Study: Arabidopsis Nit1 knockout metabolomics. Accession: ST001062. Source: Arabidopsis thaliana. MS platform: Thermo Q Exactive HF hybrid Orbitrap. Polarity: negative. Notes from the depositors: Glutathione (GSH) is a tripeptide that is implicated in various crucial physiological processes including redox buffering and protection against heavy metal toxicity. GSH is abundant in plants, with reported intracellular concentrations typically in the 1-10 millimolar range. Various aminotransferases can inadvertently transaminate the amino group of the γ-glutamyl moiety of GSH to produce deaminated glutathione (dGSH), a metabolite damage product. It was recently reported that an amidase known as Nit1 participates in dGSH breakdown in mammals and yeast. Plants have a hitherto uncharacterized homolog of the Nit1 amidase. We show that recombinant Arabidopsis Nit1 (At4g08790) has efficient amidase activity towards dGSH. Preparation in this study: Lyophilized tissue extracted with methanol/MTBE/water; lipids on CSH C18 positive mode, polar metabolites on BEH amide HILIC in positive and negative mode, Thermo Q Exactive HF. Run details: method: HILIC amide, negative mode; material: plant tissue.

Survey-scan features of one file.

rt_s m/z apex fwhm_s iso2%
1 102.948 3.0e6 3 -
1 336.859 2.2e6 2 -
1 197.889 1.1e6 3 -
1 188.933 6.8e5 3 -
1 144.942 5.7e5 3 -
1 153.899 3.2e5 4 -
2 180.899 7.9e5 6 -
2 240.911 4.8e5 5 -
2 170.870 4.1e5 11 -
2 126.880 2.9e5 11 -
2 172.867 2.7e5 11 -
2 189.931 2.7e5 4 -
5 136.909 3.4e5 4 -
5 101.023 3.1e5 6 -
6 102.948 7.1e5 3 -
6 119.946 2.8e5 4 -
10 115.920 3.0e5 7 -
10 112.984 4.6e5 6 -
14 115.920 3.6e5 7 -
15 102.948 3.2e5 3 -
16 128.034 2.4e6 13 -
16 101.023 3.1e5 8 -
18 112.985 5.2e5 12 -
18 144.922 4.3e5 16 -
18 102.948 2.8e5 7 -
20 101.023 2.7e5 4 -
21 162.838 1.5e6 6 -
21 164.835 4.9e5 3 -
22 128.034 2.3e6 4 -
22 119.946 5.4e5 25 -
22 133.013 3.3e5 22 -
22 101.023 3.0e5 7 -
22 92.927 2.6e5 2 -
22 144.922 4.7e5 3 -
25 92.927 2.6e5 4 -
26 128.034 2.4e6 3 -
28 128.034 2.4e6 5 -
28 133.013 3.1e5 2 -
29 101.023 3.1e5 8 -
29 101.933 3.0e5 6 -
29 112.984 5.4e5 11 -
32 92.927 2.6e5 3 -
35 132.867 4.0e5 4 -
36 128.034 2.4e6 6 -
36 92.927 2.6e5 7 -
37 101.933 4.0e5 10 -
38 116.927 1.2e6 37 -
38 144.922 1.1e6 19 -
38 115.920 1.1e6 35 -
38 162.939 3.3e5 45 -
38 101.023 3.0e5 9 -
43 162.838 7.7e5 8 -
43 132.867 3.9e5 8 -
43 169.833 2.5e5 40 -
43 146.965 1.1e6 52 -
43 119.946 5.8e5 26 -
44 165.020 5.0e5 2 -
44 237.017 3.1e5 2 -
45 141.020 1.8e6 2 -
45 118.004 1.5e6 3 -
45 161.010 1.2e6 3 -
45 146.938 4.6e5 11 -
45 239.032 4.0e5 3 -
45 90.008 1.7e6 2 -
46 116.024 5.3e5 3 -
47 305.943 1.2e6 3 20
47 108.985 5.1e5 2 -
47 112.984 5.0e5 15 -
47 144.019 3.9e5 3 -
47 98.948 1.3e6 2 -
47 87.002 3.9e5 2 -
47 117.020 3.1e5 2 -
47 121.003 2.7e5 2 -
48 94.003 5.7e5 1 -
48 148.952 9.3e5 2 -
48 489.278 4.8e5 2 -
48 118.015 4.7e5 2 -
49 132.019 2.0e6 2 -
49 101.933 4.0e5 12 -
49 112.998 5.7e5 2 -
49 83.990 3.7e5 2 -
50 111.985 3.1e5 2 -
51 195.920 9.1e5 2 -
51 100.932 3.4e6 27 -
51 128.034 2.3e6 2 -
51 243.124 6.0e5 2 -
51 155.143 5.9e5 2 -
51 98.955 4.6e5 2 -
51 168.020 4.1e5 2 -
51 144.922 1.1e6 10 -
51 221.906 3.2e5 2 -
51 92.927 2.6e5 14 -
52 162.838 6.7e5 5 -
52 132.867 3.8e5 13 -
52 165.040 9.5e5 3 6
52 93.008 9.2e5 2 -
52 239.060 8.5e5 3 -
52 313.079 6.3e5 3 -
53 112.985 4.9e5 2 -
54 275.950 4.6e5 2 -
55 227.892 3.5e5 2 -
55 233.155 3.1e5 2 -
55 109.998 2.7e5 2 -
55 65.013 2.1e6 1 -
55 458.103 7.2e5 2 -
56 65.013 3.7e6 2 -
56 130.040 2.3e6 2 -
56 116.024 1.1e6 3 -
57 118.040 1.1e6 3 -
57 162.838 7.9e5 4 -
57 144.056 7.8e5 2 -
57 140.024 4.2e5 3 -
57 142.040 4.0e5 3 -
57 128.958 2.6e5 19 -
57 100.932 3.6e6 11 -
57 164.046 2.2e6 2 -
57 255.822 1.4e6 56 -
57 239.129 1.3e6 2 -
57 257.819 1.3e6 56 -
57 144.922 1.0e6 7 -
57 239.060 1.0e6 2 -
57 112.984 6.3e5 7 -
57 132.867 6.0e5 3 -
57 259.816 4.8e5 56 -
57 101.933 4.5e5 3 -
57 153.868 4.2e5 9 -
57 226.996 4.0e5 10 -
57 133.013 4.0e5 13 -
57 353.910 3.4e5 2 -
57 223.028 3.2e5 2 -
57 151.947 2.6e5 2 -
57 155.865 2.5e5 32 -
58 121.040 2.6e6 2 -
58 107.024 1.4e6 2 -
58 417.062 1.4e6 2 13
58 183.102 5.6e5 2 -
58 474.080 4.9e5 2 -
58 421.227 2.8e5 2 -
59 101.933 3.8e5 5 -
59 132.056 3.4e5 1 -
59 250.054 2.9e5 2 22
59 187.051 7.3e5 2 -
59 169.040 6.3e5 2 -
59 108.019 3.0e5 2 -
60 66.008 1.9e6 2 -
60 120.056 5.0e5 2 -
60 321.211 4.1e5 2 -
60 185.017 3.3e5 2 -
60 211.087 3.0e5 2 -
60 152.028 1.6e6 2 -
60 307.195 8.5e5 2 -
60 116.024 6.2e5 2 -
60 267.124 6.0e5 2 -
60 107.024 5.0e5 2 -
60 351.221 4.1e5 2 -
60 211.097 3.5e5 2 -
60 218.082 2.7e5 2 -
60 239.092 1.4e6 2 -
60 195.102 1.3e6 2 -
60 151.112 1.3e6 2 -
60 134.035 1.1e6 3 -
60 106.040 5.3e5 2 -
60 148.051 4.4e5 3 -
60 325.185 4.0e5 5 -
60 122.035 3.1e5 2 -
60 146.035 2.8e5 3 -
61 293.180 3.4e6 2 4
61 197.807 2.1e6 57 -
61 195.810 1.6e6 13 -
61 199.805 9.1e5 57 25
61 337.206 8.0e5 2 -
61 335.954 4.7e5 2 -
61 134.894 3.9e5 8 -
61 204.066 3.8e5 2 -
61 284.042 3.7e5 2 -
62 109.040 1.6e6 2 -
62 138.019 9.0e5 2 -
62 279.164 5.5e5 2 -
62 132.867 4.5e5 3 -
62 311.169 4.1e5 5 -
62 270.027 3.6e5 2 -
62 268.943 3.0e5 2 -
62 120.019 2.7e5 3 -
62 95.024 2.1e6 2 -
62 122.035 1.9e6 1 -
62 106.040 1.3e6 2 -
62 115.920 8.8e5 2 -
62 112.936 3.4e5 1 -
62 155.873 3.1e5 2 -
62 69.008 2.5e5 2 -
62 272.006 3.9e6 2 9
62 309.174 7.7e5 2 -
62 98.024 6.8e5 2 -
62 92.024 6.2e5 3 -
62 111.928 5.3e5 1 -
63 84.985 7.8e5 2 -
63 353.013 7.4e5 2 15
63 111.928 4.4e5 2 -
63 257.093 3.4e5 2 -
63 178.880 2.6e6 4 43
63 158.924 1.3e6 2 -
63 200.881 7.3e5 3 10
63 381.232 3.8e5 2 -
64 121.028 1.8e6 3 -
64 138.940 1.1e6 3 -
64 158.900 1.0e6 3 4
64 285.841 7.6e5 3 -
64 155.906 4.9e5 3 11
64 201.876 4.7e5 3 -
64 227.865 4.3e5 3 -
64 154.914 4.2e5 3 -
64 142.952 3.3e5 3 -
64 197.886 3.1e5 3 -
64 228.864 2.6e5 3 -
64 162.982 8.1e5 2 -
65 307.922 2.2e6 2 21
65 118.991 7.2e5 2 -
65 353.201 4.0e5 2 -
65 98.024 2.6e5 3 -
65 264.830 1.9e6 2 -
65 206.854 1.1e6 5 -
65 266.827 7.4e5 2 -
65 208.851 3.6e5 4 -
65 186.903 2.8e5 4 -
66 241.823 1.0e6 2 -
66 243.820 6.6e5 2 -
66 301.835 4.6e5 2 -
66 160.904 3.5e5 2 -
66 339.265 2.4e6 2 5
66 107.024 1.5e6 2 10
66 299.034 1.0e6 2 -
66 183.848 7.3e5 3 -
66 278.829 5.9e5 3 -
66 162.838 5.1e5 1 50
66 218.817 4.8e5 2 -
66 220.814 4.7e5 3 -
66 185.845 4.4e5 3 -
66 176.874 4.1e5 2 -
66 280.826 3.7e5 3 -
67 387.052 2.2e6 2 14
67 144.922 1.1e6 4 -
67 115.920 1.1e6 4 -
67 402.261 8.3e5 2 -
67 375.242 5.5e5 2 31
67 101.933 5.0e5 8 9
67 133.013 4.7e5 8 -
67 152.017 3.5e5 2 -
67 187.941 2.9e5 5 -
67 119.906 2.8e5 2 -
67 128.034 2.2e6 4 -
67 255.822 1.3e6 3 -
67 257.819 1.3e6 3 -
67 116.927 1.2e6 5 -
67 101.023 8.9e5 3 -
67 160.841 8.8e5 3 -
67 162.838 8.1e5 3 31
67 155.873 4.2e5 4 -
67 259.816 4.1e5 3 -
67 226.996 3.9e5 3 -
67 98.024 3.7e5 2 -
67 213.015 3.0e5 2 -
67 255.054 2.8e5 2 -
68 267.160 6.1e5 2 -
68 106.040 4.5e5 1 -
68 120.056 3.6e5 2 -
68 397.227 3.5e5 2 -
68 213.040 2.9e5 2 -
68 311.169 6.5e5 5 -
68 68.013 4.1e5 3 -
69 205.035 2.9e5 3 -
69 99.008 6.5e5 1 -
69 146.996 5.5e5 1 -
69 89.023 4.6e5 4 -
69 119.946 3.9e5 5 -
69 221.082 3.6e5 2 -
69 174.015 3.1e5 1 -
69 128.958 2.6e5 9 -
69 117.018 3.8e6 2 -
69 200.020 2.6e6 2 -
69 197.807 1.6e6 6 47
69 115.003 9.0e5 2 -
69 259.003 8.6e5 2 -
69 162.902 6.5e5 2 -
69 145.013 5.1e5 2 -
69 164.899 4.1e5 2 -
70 154.998 4.1e5 2 -
70 103.002 3.8e5 3 -
70 132.867 3.7e5 6 -
70 100.003 3.5e5 2 -
70 258.044 3.4e5 2 -
70 185.081 3.0e5 3 -
70 138.019 1.8e6 2 -
70 195.810 1.3e6 6 -
70 217.101 2.8e5 2 -
71 208.969 2.6e6 2 -
71 144.922 1.1e6 7 -
71 419.067 4.8e5 2 -
71 211.097 3.4e5 2 -
71 121.028 3.4e5 2 -
71 129.055 3.3e5 2 -
72 108.019 1.3e6 2 -
72 257.819 9.6e5 2 -
72 255.822 9.5e5 2 -
72 186.040 6.9e5 2 -
72 187.860 5.7e5 2 -
72 189.857 3.7e5 2 -
72 259.816 3.1e5 2 -
72 168.029 2.7e5 2 -
72 151.039 2.8e5 2 -
72 334.094 6.8e5 2 -
73 327.932 1.2e6 3 -
73 276.799 3.5e6 2 -
73 337.740 1.8e6 2 -
73 438.650 1.4e6 2 -
73 292.774 1.2e6 2 -
73 531.629 1.1e6 2 -
73 327.907 1.1e6 2 -
73 255.833 6.0e5 2 -
73 253.809 5.9e5 3 -
73 227.830 5.3e5 2 -
73 440.645 4.5e5 2 -
73 313.839 4.2e5 2 -
73 318.932 3.6e5 3 -
73 472.845 3.3e5 2 -
73 229.834 2.7e5 2 -
74 563.554 2.2e6 2 -
74 128.034 2.1e6 6 -
74 316.739 2.1e6 3 -
74 254.916 1.4e6 2 -
74 471.618 1.1e6 3 -
74 318.737 1.0e6 3 -
74 245.804 9.2e5 2 -
74 214.070 7.0e5 2 -
74 198.004 5.6e5 2 -
74 346.711 3.8e5 3 -
74 448.650 3.4e5 1 -
74 473.615 2.9e5 3 -
74 247.801 2.8e5 2 -
74 91.002 2.1e6 5 -
74 344.713 1.5e6 3 -
74 115.920 8.8e5 3 -
74 439.694 5.4e5 3 -
74 196.976 3.8e5 1 -
74 371.732 3.2e5 3 -
74 119.906 2.9e5 2 -
75 293.070 1.0e6 2 -
75 252.778 7.8e5 2 -
75 287.747 6.1e5 3 -
75 379.682 5.7e5 3 -
75 167.038 5.5e5 1 -
75 347.758 4.4e5 2 -
75 153.868 4.2e5 2 -
75 381.679 4.1e5 3 -
75 139.003 3.9e5 2 -
75 171.065 3.6e5 3 -
75 349.755 3.4e5 2 -
75 279.797 3.0e5 3 -
75 240.996 9.8e5 1 -
75 289.744 5.0e5 3 -
75 251.096 3.2e5 1 -
75 226.978 2.9e6 2 -
75 177.040 4.6e5 2 -
75 299.919 3.2e5 2 -
75 314.013 3.1e5 2 -
76 241.995 2.1e6 2 -
76 215.019 1.6e6 2 -
76 261.025 8.2e5 2 -
76 187.024 4.7e5 3 -
76 96.008 2.9e5 2 -
76 289.020 2.5e5 2 -
76 197.807 2.0e6 6 48
76 185.035 1.9e6 2 -
76 495.076 1.8e6 2 -
76 195.810 1.5e6 6 -
76 127.039 7.9e5 3 -
76 291.091 7.3e5 2 -
76 819.528 7.2e5 2 -
76 208.921 7.1e5 2 -
76 508.995 7.0e5 2 -
76 115.920 6.3e5 2 -
76 99.007 4.4e5 1 -
76 115.039 4.0e5 2 -
76 111.008 3.2e5 2 -
76 281.143 3.0e5 2 -
77 381.083 2.3e6 2 -
77 417.060 1.5e6 2 -
77 300.922 1.3e6 2 -
77 444.079 7.5e5 2 -
77 165.022 5.2e5 2 -
77 419.056 4.4e5 2 -
77 133.991 3.9e5 2 -
77 198.040 3.4e5 2 -
77 224.803 2.9e5 7 -
77 427.088 2.9e5 2 -
77 139.039 3.8e6 2 -
77 129.018 3.4e6 2 -
77 236.005 2.8e6 2 -
77 91.002 1.8e6 3 -
77 210.983 1.7e6 2 -
77 151.039 1.4e6 2 -
